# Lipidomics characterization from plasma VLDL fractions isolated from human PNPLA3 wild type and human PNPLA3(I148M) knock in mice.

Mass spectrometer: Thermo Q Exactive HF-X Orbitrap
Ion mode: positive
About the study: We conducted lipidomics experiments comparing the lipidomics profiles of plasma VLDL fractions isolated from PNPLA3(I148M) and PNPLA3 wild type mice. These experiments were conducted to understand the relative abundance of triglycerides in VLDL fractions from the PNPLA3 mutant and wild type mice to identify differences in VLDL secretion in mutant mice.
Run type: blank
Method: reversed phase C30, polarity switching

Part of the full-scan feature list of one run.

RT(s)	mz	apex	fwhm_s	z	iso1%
1121	295.188	2.2e5	12	-	-
1121	714.659	2.1e5	9	-	-
1122	224.176	3.7e5	154	-	-
1122	270.243	2.9e5	82	-	-
1122	437.193	2.4e5	19	-	-
1123	639.583	3.1e5	14	-	-
1123	672.526	3.0e5	5	-	-
1123	268.102	2.7e5	24	-	-
1123	475.462	2.6e5	40	-	-
1123	415.303	2.5e5	10	-	-
1123	319.173	2.3e5	5	-	-
1123	576.591	2.1e5	9	-	-
1123	351.330	2.0e5	10	-	-
1123	226.130	1.9e5	7	-	-
1123	604.586	1.8e5	4	-	-
1124	607.605	4.2e5	82	-	-
1124	757.694	2.7e5	6	-	-
1124	425.366	2.4e5	10	-	-
1124	815.816	2.2e5	14	-	-
1125	699.713	2.0e5	19	-	-
1126	708.510	3.8e5	5	-	-
1126	265.003	2.3e5	10	-	-
1127	205.075	3.0e5	8	-	-
1127	260.135	2.7e5	23	-	-
1127	659.645	2.4e5	9	-	-
1127	266.147	2.4e5	8	-	-
1128	297.122	3.5e5	236	-	-
1128	748.525	3.3e5	88	-	-
1128	339.052	2.3e5	13	-	-
1128	214.050	2.1e5	6	-	-
1128	265.202	2.0e5	12	-	-
1128	421.352	3.7e5	51	-	-
1128	277.141	3.5e5	178	-	-
1128	212.149	3.0e5	38	-	-
1128	287.147	2.4e5	20	-	-
1128	739.704	2.4e5	18	-	-
1129	745.697	4.1e5	52	-	-
1129	232.154	2.1e5	39	-	-
1129	279.181	2.1e5	6	-	-
1130	374.303	5.0e5	184	-	-
